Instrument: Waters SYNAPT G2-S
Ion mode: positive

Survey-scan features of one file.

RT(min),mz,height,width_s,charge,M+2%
6.09,117.070,2.7e3,41,-,-
6.09,147.080,2.5e3,58,-,-
6.09,129.069,2.3e3,75,-,-
6.09,207.102,2.3e3,29,-,-
6.09,133.065,1.6e3,29,-,-
6.09,236.169,1.1e3,33,-,-
6.15,233.154,3.3e3,43,-,-
6.15,119.086,2.9e3,87,-,-
6.15,483.150,2.7e3,17,-,-
6.15,360.184,2.7e3,84,-,-
6.15,298.141,2.5e3,29,-,-
6.15,219.138,2.2e3,63,-,-
6.15,121.065,1.2e3,37,-,-
6.23,189.090,2.6e3,38,-,-
6.23,177.128,2.4e3,70,-,-
6.23,429.172,2.2e3,26,-,-
6.23,315.177,2.1e3,38,-,-
6.23,203.144,2.0e3,63,-,-
6.23,149.133,1.9e3,75,-,-
6.23,307.153,1.8e3,62,-,-
6.23,379.174,1.6e3,58,-,-
6.23,173.097,1.4e3,55,-,-
6.23,135.081,1.4e3,55,-,-
6.23,187.112,1.2e3,53,-,-
6.29,232.997,3.3e3,29,-,-
6.29,233.117,3.2e3,38,-,-
6.29,382.259,2.3e3,67,-,-
6.29,477.173,2.2e3,29,-,-
6.29,323.146,2.1e3,58,-,-
6.29,522.234,2.0e3,29,-,-
6.29,325.199,2.0e3,84,-,-
6.29,351.215,1.9e3,70,-,-
6.29,179.107,1.8e3,21,-,-
6.29,346.202,1.7e3,38,-,-
6.29,175.149,1.6e3,87,-,-
6.29,215.144,1.1e3,33,-,-
6.29,141.019,1.0e3,41,-,-
6.35,441.173,2.7e3,21,-,-
6.35,451.158,2.6e3,38,-,-
6.35,509.235,2.1e3,67,-,-
6.35,525.229,1.9e3,38,-,-
6.35,307.189,1.5e3,72,-,-
6.35,383.205,1.4e3,50,-,-
6.35,423.198,1.1e3,34,-,-
6.43,335.184,3.1e3,50,-,-
6.43,397.184,3.0e3,33,-,-
6.43,130.051,3.0e3,33,-,-
6.43,577.335,2.9e3,17,-,-
6.43,177.164,2.8e3,29,-,-
6.43,427.193,2.7e3,38,-,-
6.43,273.185,2.6e3,21,-,-
6.43,247.170,2.6e3,70,-,-
6.43,316.157,2.2e3,46,-,-
6.43,229.159,2.0e3,41,-,-
6.43,231.138,2.0e3,58,-,-
6.43,487.249,1.8e3,21,-,-
6.43,497.236,1.7e3,74,-,-
6.43,333.168,1.6e3,50,-,-
6.43,393.190,1.5e3,38,-,-
6.43,345.168,1.4e3,72,-,-
6.43,205.123,1.3e3,96,-,-
6.43,163.113,1.3e3,53,-,-
6.43,259.132,1.3e3,79,-,-
6.43,291.195,1.3e3,65,-,-
6.43,451.230,1.1e3,75,-,-
6.49,411.236,3.2e3,26,-,-
6.49,109.102,2.8e3,67,-,-
6.49,239.164,2.8e3,58,-,-
6.49,425.178,2.7e3,33,-,-
6.49,165.071,2.1e3,62,-,-
6.49,141.071,2.1e3,63,-,-
6.49,303.158,2.0e3,38,-,-
6.49,305.174,2.0e3,75,-,-
6.49,185.133,2.0e3,92,-,-
6.49,249.148,1.6e3,58,-,-
6.49,435.235,1.2e3,53,-,-
6.58,349.162,2.0e3,17,-,-
6.58,277.216,1.6e3,53,-,-
6.58,419.207,1.6e3,33,-,-
6.58,331.190,1.5e3,51,-,-
6.64,221.154,3.2e3,74,-,-
6.64,367.173,2.3e3,46,-,-
6.64,415.231,2.2e3,17,-,-
6.64,249.185,1.8e3,70,-,-
6.64,446.291,1.8e3,38,-,-
6.64,291.158,1.6e3,72,-,-
6.64,493.204,1.5e3,38,-,-
6.64,333.205,1.4e3,38,-,-
6.64,373.197,9.5e2,49,-,-
6.72,118.066,3.3e3,63,-,-
6.72,213.147,3.3e3,12,-,-
6.72,440.197,3.2e3,46,-,-
6.72,355.209,3.2e3,38,-,-
6.72,175.112,3.1e3,12,-,-
6.72,350.232,2.7e3,17,-,-
6.72,395.206,2.6e3,62,-,-
6.72,275.163,2.6e3,29,-,-
6.72,351.178,2.4e3,53,-,-
6.72,539.281,2.1e3,55,-,-
6.72,301.142,2.1e3,38,-,-
6.72,527.281,2.0e3,25,-,-
6.72,377.194,1.9e3,72,-,-
6.72,371.258,1.8e3,33,-,-
6.72,549.375,1.7e3,26,-,-
6.72,335.221,1.2e3,58,-,-
6.72,287.163,1.0e3,37,-,-
6.78,487.229,3.2e3,24,-,-
6.78,165.091,3.1e3,26,-,-
6.78,363.179,3.0e3,58,-,-
6.78,563.354,2.7e3,55,-,-
6.78,425.214,2.5e3,53,-,-
6.78,547.360,2.2e3,29,-,-
6.78,545.342,2.1e3,33,-,-
6.78,421.219,1.8e3,50,-,-
6.78,359.183,1.4e3,33,-,-
6.78,417.225,1.4e3,67,-,-
6.78,517.237,1.3e3,44,-,-
6.78,525.267,1.3e3,41,-,-
6.78,277.179,1.1e3,38,-,-
6.78,361.235,1.0e3,29,-,-
6.84,309.168,3.3e3,38,-,-
6.84,439.228,3.1e3,43,-,-
6.84,507.219,2.8e3,29,-,-
6.84,179.143,2.7e3,29,-,-
6.84,429.245,2.7e3,29,-,-
6.84,463.193,2.6e3,53,-,-
6.84,521.271,2.4e3,25,-,-
6.84,207.175,2.4e3,21,-,-
6.84,171.118,2.3e3,58,-,-
6.84,427.231,2.2e3,24,-,-
6.84,137.133,2.1e3,38,-,-
6.84,347.184,2.1e3,63,-,-
6.84,261.184,2.0e3,29,-,-
6.84,413.304,1.9e3,29,-,-
6.84,541.297,1.8e3,37,-,-
6.84,289.179,1.3e3,36,-,-
6.84,381.225,1.3e3,41,-,-
6.84,509.271,1.3e3,46,-,-
6.84,421.256,1.0e3,49,-,-
6.92,365.194,3.1e3,55,-,-
6.92,377.229,2.7e3,42,-,-
6.92,533.235,2.1e3,58,-,-
6.92,318.253,1.8e3,34,-,-
6.92,194.118,1.0e3,157,-,-
6.98,173.133,3.2e3,75,-,-
6.98,523.250,2.8e3,34,-,-
6.98,381.315,2.8e3,25,-,-
6.98,563.282,2.7e3,20,-,-
6.98,259.170,2.7e3,24,-,-
6.98,163.149,2.2e3,58,-,-
6.98,467.224,1.9e3,46,-,-
6.98,324.120,1.4e3,29,-,-
6.98,337.198,1.4e3,29,-,-
6.98,471.220,1.1e3,33,-,-
7.06,537.266,1.7e3,65,-,-
7.06,375.215,1.3e3,58,-,-
7.06,505.277,9.8e2,29,-,-
7.06,467.261,9.1e2,32,-,-
7.12,321.257,3.1e3,37,-,-
7.12,140.069,2.0e3,74,-,-
7.12,481.239,1.3e3,32,-,-
7.12,457.243,1.0e3,20,-,-
7.12,513.302,9.7e2,29,-,-
7.12,308.208,9.3e2,17,-,-
7.12,465.283,8.6e2,20,-,-
7.12,249.148,6.6e2,24,-,-
7.12,303.158,6.3e2,24,-,-
7.12,113.964,5.9e2,44,-,-
7.20,523.286,2.3e3,36,-,-
7.20,443.225,2.1e3,46,-,-
7.20,633.355,1.4e3,24,-,-
7.20,491.224,8.3e2,15,-,-
7.20,415.208,6.8e2,20,-,-
7.26,469.241,2.9e3,49,1,-
7.26,279.232,1.9e3,17,-,-
7.26,471.257,1.4e3,32,-,-
7.26,457.276,1.3e3,12,-,-
7.26,479.260,1.2e3,42,-,-
7.26,383.168,1.0e3,20,-,-
7.26,455.260,1.0e3,29,-,-
7.26,337.237,1.0e3,20,-,-
7.26,481.275,9.6e2,29,-,-
7.26,469.275,8.1e2,29,-,-
7.26,527.247,6.4e2,17,-,-
7.32,217.032,2.5e3,29,-,-
7.32,513.209,1.2e3,20,-,-
7.32,267.157,1.0e3,25,-,-
7.32,319.226,9.2e2,40,-,-
7.32,505.239,8.3e2,15,-,-
7.32,191.143,5.6e2,15,-,-
7.32,117.071,3.9e2,17,-,-
7.40,441.185,2.0e3,17,-,-
7.40,115.965,1.4e3,122,-,-
7.40,507.256,1.4e3,25,-,-
7.40,315.196,1.1e3,32,-,-
7.40,503.263,5.1e2,40,-,-
7.40,539.314,3.1e2,33,-,-
7.46,139.989,2.6e3,163,-,-
7.46,551.283,9.5e2,21,-,-
7.46,617.364,6.0e2,17,-,-
7.46,489.246,5.4e2,25,-,-
7.46,363.251,4.2e2,28,-,-
7.46,483.292,4.1e2,23,-,-
7.54,287.201,3.3e3,28,-,-
7.54,537.303,3.1e3,17,-,-
7.54,471.233,9.6e2,13,-,-
7.54,447.273,5.6e2,23,-,-
7.54,431.242,4.5e2,25,-,-
7.54,239.088,4.1e2,41,-,-
7.60,497.273,2.0e3,17,-,-
7.60,400.250,1.9e3,33,-,-
7.60,100.957,1.6e3,114,-,-
7.60,144.993,4.8e2,48,-,-
7.60,119.089,3.6e2,23,-,-
7.67,277.179,1.6e3,20,-,-
7.67,535.288,1.1e3,20,-,-
7.67,403.210,9.7e2,28,-,-
7.67,195.088,3.9e2,28,-,-
7.67,223.171,3.5e2,33,-,-
7.67,469.282,2.8e2,28,-,-
7.73,329.231,2.8e3,12,-,-
7.73,443.202,2.6e3,15,-,-
7.73,293.173,1.5e3,23,-,-
7.73,449.288,6.6e2,20,-,-
7.73,303.194,4.0e2,33,-,-
7.73,290.075,2.4e2,20,-,-
7.79,141.984,1.3e3,125,-,-
7.79,117.960,6.9e2,73,-,-
7.79,507.293,6.5e2,32,-,-
7.79,158.964,1.9e2,20,-,-
7.87,239.163,1.6e3,20,-,-
7.87,310.204,3.0e2,35,-,-
7.93,337.236,1.2e3,21,-,-
7.93,467.304,5.7e2,20,-,-
7.93,630.212,5.0e2,20,-,-
7.93,288.923,3.8e2,48,-,-
7.93,193.131,3.4e2,36,-,-
7.93,143.982,3.1e2,40,-,-
7.93,437.347,2.5e2,21,-,-
8.01,149.060,1.5e3,25,-,-
8.01,253.142,1.3e3,21,-,-
8.01,471.234,1.2e3,25,-,-
8.01,488.281,1.1e3,28,1,-
8.01,385.178,1.0e3,51,-,-
8.01,510.261,9.1e2,25,1,-
8.01,119.088,3.1e2,64,-,-
8.01,109.077,2.7e2,41,-,-
8.06,351.214,1.2e3,28,-,-
8.06,124.965,1.1e3,109,-,-
8.06,466.297,9.0e2,28,1,-
8.06,339.252,6.4e2,23,-,-
8.06,213.112,3.9e2,53,-,-
8.06,220.935,3.7e2,28,-,-
8.06,251.164,3.2e2,40,-,-
8.14,332.332,2.8e3,15,-,-
8.14,501.226,1.6e3,20,-,-
8.14,286.310,1.1e3,25,-,-
8.14,436.345,8.9e2,40,-,-
8.14,375.215,4.7e2,15,-,-
8.14,140.996,4.5e2,36,-,-
8.14,175.133,2.9e2,28,-,-
8.14,114.092,2.6e2,36,-,-
8.14,207.098,2.3e2,28,-,-
8.20,325.199,1.5e3,16,-,-
8.20,249.184,1.4e3,41,1,-
8.20,100.511,4.2e2,56,-,-
8.20,220.110,3.1e2,48,-,-
8.20,209.153,2.3e2,28,-,-
8.20,116.972,2.0e2,40,-,-
8.26,298.347,1.8e3,28,-,-
8.26,271.189,9.9e2,33,-,-
8.26,101.958,2.1e2,20,-,-
8.26,108.069,1.9e2,41,-,-
8.34,243.136,1.6e3,16,-,-
8.34,235.169,1.2e3,16,-,-
8.34,360.363,1.2e3,20,-,-
8.34,329.209,1.0e3,16,-,-
8.34,321.205,8.2e2,36,-,-
8.34,319.225,7.6e2,16,-,-
8.34,102.955,3.3e2,60,-,-
8.34,261.183,3.0e2,32,-,-
8.39,287.199,5.6e2,28,-,-
8.39,383.311,4.2e2,36,-,-
8.39,229.105,2.4e2,28,-,-
8.39,371.162,2.2e2,20,-,-
8.47,263.199,1.5e3,28,-,-
8.47,126.960,4.9e2,88,-,-
8.47,339.158,3.9e2,104,-,-
8.47,165.991,3.7e2,73,-,-
8.47,125.072,3.3e2,25,-,-
8.47,285.128,2.9e2,33,-,-
8.47,132.057,2.8e2,73,-,-
8.47,160.097,2.0e2,16,-,-
8.53,315.190,5.3e2,28,-,-
8.53,278.903,4.6e2,28,-,-
8.53,379.245,4.3e2,65,-,-
8.53,383.180,3.1e2,36,-,-
8.61,395.240,2.3e3,20,-,-
8.61,313.236,2.0e3,20,-,-
8.61,133.064,1.1e3,141,-,-
8.61,181.072,2.8e2,36,-,-
8.67,279.193,3.3e3,20,-,-
8.67,353.230,2.1e3,20,-,-
8.67,149.024,1.8e3,15,-,-
8.67,473.308,7.3e2,20,-,-
8.67,236.166,6.6e2,41,-,-
8.67,508.386,4.4e2,36,-,-
8.67,305.210,4.0e2,63,-,-
8.67,271.156,3.7e2,40,-,-
8.67,441.224,3.4e2,33,-,-
8.67,304.299,2.6e2,45,-,-
8.73,277.214,1.9e3,20,-,-
8.73,683.404,9.9e2,20,-,-
8.73,351.154,7.9e2,12,-,-
8.73,245.080,5.1e2,23,-,-
8.73,231.121,2.9e2,53,-,-
8.81,573.341,2.3e3,25,-,-
8.81,661.394,1.6e3,12,-,-
8.81,230.141,6.5e2,65,-,-
8.81,156.043,4.9e2,84,-,-
8.81,322.867,4.0e2,56,-,-
8.81,290.075,3.8e2,96,-,-
8.81,250.181,3.0e2,33,-,-
8.81,349.272,1.7e2,37,-,-
8.86,529.318,2.7e3,13,-,-
8.86,550.432,1.1e3,40,1,-
8.94,311.220,3.2e3,25,-,-
8.94,228.233,2.2e3,17,-,-
8.94,283.225,2.1e3,20,-,-
8.94,327.251,1.8e3,17,-,-
8.94,815.512,1.7e3,12,-,-
8.94,321.240,1.5e3,33,-,-
8.94,343.223,8.6e2,40,-,-
8.94,226.160,7.1e2,68,-,-
8.94,152.023,3.1e2,84,-,-
9.00,639.407,2.2e3,13,-,-
9.00,291.230,2.1e3,17,1,-
9.00,301.160,4.3e2,37,-,-
9.00,270.977,4.1e2,32,-,-
9.00,702.866,3.9e2,68,-,-
9.00,301.213,3.4e2,28,-,-
9.00,345.204,1.9e2,20,-,-
9.08,363.251,1.2e3,15,-,-
9.08,144.983,7.7e2,60,-,-
9.08,300.885,4.7e2,65,-,-
9.08,321.203,2.7e2,41,-,-
9.08,842.716,2.1e2,25,-,-
9.14,350.265,6.9e2,16,-,-
9.14,419.280,6.1e2,28,-,-
9.14,663.468,4.0e2,28,-,-
9.14,707.492,3.6e2,23,-,-
9.14,322.243,2.3e2,28,-,-
9.20,228.233,2.2e3,15,-,-
9.20,307.224,9.0e2,15,-,-
9.20,399.214,8.7e2,28,-,-
9.20,345.240,6.3e2,52,-,-
9.20,243.124,4.7e2,20,-,-
9.20,622.472,3.0e2,20,-,-
9.20,373.220,3.0e2,33,-,-
9.20,268.851,2.6e2,81,-,-
9.28,443.336,3.3e3,23,1,-
9.28,399.309,2.7e3,32,-,-
9.28,487.360,2.1e3,16,1,-
9.28,305.246,1.6e3,20,1,-
9.28,374.304,1.2e3,28,-,-
9.28,536.164,7.5e2,25,-,-
9.28,218.920,4.2e2,84,-,-
9.28,289.158,4.1e2,20,-,-
9.28,557.095,3.8e2,20,-,-
9.28,761.736,3.6e2,28,-,-
9.28,104.071,3.2e2,128,-,-
9.28,390.855,3.0e2,33,-,-
9.28,253.142,2.6e2,45,-,-
9.28,171.120,2.1e2,128,-,-
9.33,362.304,9.2e2,12,-,-
9.33,420.885,7.7e2,131,-,-
9.33,282.222,6.9e2,109,-,-
9.33,242.848,6.7e2,45,-,-
9.33,136.049,6.6e2,84,-,-
9.33,145.106,5.4e2,107,-,-
9.33,377.267,4.8e2,12,-,-
9.33,224.030,4.6e2,56,-,-
9.33,310.204,4.2e2,35,-,-
9.33,592.813,3.8e2,48,-,-
9.33,149.083,3.6e2,159,-,-
9.33,304.300,3.5e2,222,-,-
9.33,343.175,3.0e2,32,-,-
9.33,132.078,3.0e2,108,-,-
9.33,207.099,2.7e2,23,-,-
9.41,184.890,3.1e3,115,-,-
9.41,171.150,1.7e3,176,-,-
9.41,114.067,1.6e3,36,-,-
9.41,187.127,1.3e3,64,-,-
9.41,242.926,1.1e3,49,-,-
9.41,325.272,8.8e2,16,-,-
9.41,233.079,7.7e2,33,-,-
9.41,319.261,7.4e2,28,-,-
9.41,146.981,5.6e2,56,-,-
9.41,498.902,5.6e2,144,-,-
9.41,785.732,5.3e2,25,1,-
